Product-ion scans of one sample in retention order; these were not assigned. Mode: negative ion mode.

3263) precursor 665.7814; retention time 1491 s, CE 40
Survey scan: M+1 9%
119.9809 -> I=79
186.9958 -> I=82
226.2641 -> I=89
279.3411 -> I=100

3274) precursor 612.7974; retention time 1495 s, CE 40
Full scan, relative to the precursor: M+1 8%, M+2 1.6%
137.1006 -> I=9
186.9976 -> I=11
215.0816 -> I=100
215.1069 -> I=18
279.3353 -> I=13
376.2670 -> I=7
612.7950 -> I=15

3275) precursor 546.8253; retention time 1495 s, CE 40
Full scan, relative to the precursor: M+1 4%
104.0489 -> I=8
133.8881 -> I=9
215.0713 -> I=100
215.0969 -> I=21
230.1434 -> I=8
247.8352 -> I=8
546.8274 -> I=13

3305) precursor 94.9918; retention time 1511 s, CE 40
76.9689 -> I=100
94.9917 -> I=26

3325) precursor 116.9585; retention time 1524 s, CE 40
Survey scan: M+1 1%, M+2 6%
60.9920 -> I=100
61.5464 -> I=26
61.8018 -> I=32
85.3012 -> I=24
88.1505 -> I=26
92.3158 -> I=27

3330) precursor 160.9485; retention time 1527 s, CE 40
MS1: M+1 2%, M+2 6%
60.9920 -> I=100
71.9910 -> I=37
72.9686 -> I=54
97.0359 -> I=33

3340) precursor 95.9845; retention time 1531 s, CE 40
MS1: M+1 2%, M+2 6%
77.9685 -> I=100
85.5519 -> I=35

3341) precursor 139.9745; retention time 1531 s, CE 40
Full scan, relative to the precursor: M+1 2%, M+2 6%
60.4143 -> I=88
68.6591 -> I=96
69.8360 -> I=90
83.0672 -> I=100

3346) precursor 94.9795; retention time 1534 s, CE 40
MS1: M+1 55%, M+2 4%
76.9689 -> I=100
94.9796 -> I=44

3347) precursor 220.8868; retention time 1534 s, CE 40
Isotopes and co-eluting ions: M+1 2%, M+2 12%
56.9948 -> I=27
72.9691 -> I=22
88.9532 -> I=25
103.0000 -> I=22
220.8875 -> I=100

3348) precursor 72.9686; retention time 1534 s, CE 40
62.6788 -> I=100
66.7235 -> I=100

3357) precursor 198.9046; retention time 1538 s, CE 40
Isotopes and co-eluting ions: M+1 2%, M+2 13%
60.9919 -> I=100
138.1288 -> I=15
154.9158 -> I=17
172.9258 -> I=21
198.9063 -> I=20

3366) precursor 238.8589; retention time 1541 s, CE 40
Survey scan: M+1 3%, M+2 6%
52.1959 -> I=16
73.6585 -> I=15
75.1415 -> I=14
75.1471 -> I=16
80.4789 -> I=17
96.8716 -> I=14
144.9876 -> I=14
155.3751 -> I=14
205.6225 -> I=19
218.7054 -> I=100

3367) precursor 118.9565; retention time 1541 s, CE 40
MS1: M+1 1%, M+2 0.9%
51.1291 -> I=63
60.9919 -> I=100
90.2244 -> I=79

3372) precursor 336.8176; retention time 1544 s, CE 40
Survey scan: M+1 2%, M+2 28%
91.1043 -> I=20
157.1206 -> I=19
216.8219 -> I=100
216.8479 -> I=28
243.1222 -> I=15

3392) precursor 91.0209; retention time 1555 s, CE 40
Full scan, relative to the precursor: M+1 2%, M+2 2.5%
59.9661 -> I=15
74.9895 -> I=100
75.9610 -> I=16
91.0209 -> I=13

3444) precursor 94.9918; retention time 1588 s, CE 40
76.9688 -> I=100
94.9919 -> I=30

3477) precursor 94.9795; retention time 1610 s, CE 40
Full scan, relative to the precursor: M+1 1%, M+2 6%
76.9688 -> I=100
94.9796 -> I=47

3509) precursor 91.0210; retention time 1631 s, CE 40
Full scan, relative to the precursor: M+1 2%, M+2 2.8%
59.9662 -> I=14
74.9896 -> I=100
75.9611 -> I=9
75.9852 -> I=7
91.0214 -> I=8

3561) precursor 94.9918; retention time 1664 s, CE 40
76.9688 -> I=100
94.9917 -> I=36

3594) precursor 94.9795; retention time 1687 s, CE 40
76.9689 -> I=100
94.9795 -> I=53

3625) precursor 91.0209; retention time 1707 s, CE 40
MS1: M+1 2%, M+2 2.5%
57.0658 -> I=7
59.9046 -> I=7
59.9660 -> I=20
74.9896 -> I=100
75.9608 -> I=12
85.0898 -> I=8
91.0210 -> I=9

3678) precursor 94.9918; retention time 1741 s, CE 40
58.9708 -> I=5
76.9689 -> I=100
94.9919 -> I=41

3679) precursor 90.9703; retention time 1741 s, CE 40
74.9895 -> I=100
75.9611 -> I=23
90.9703 -> I=23

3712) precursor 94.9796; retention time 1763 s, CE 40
76.9688 -> I=100
94.9796 -> I=58

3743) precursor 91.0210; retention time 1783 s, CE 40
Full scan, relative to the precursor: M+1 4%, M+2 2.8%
59.9661 -> I=25
66.9493 -> I=8
74.9896 -> I=100
91.0211 -> I=12

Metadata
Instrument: Thermo Q Exactive Orbitrap
Run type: medium control
Material: DMEM with 10% fetal bovine serum
This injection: chromatography: HILIC; SeQuant ZIC-pHILIC 5um polymer, 150x2.1mm; group: VEH
Study: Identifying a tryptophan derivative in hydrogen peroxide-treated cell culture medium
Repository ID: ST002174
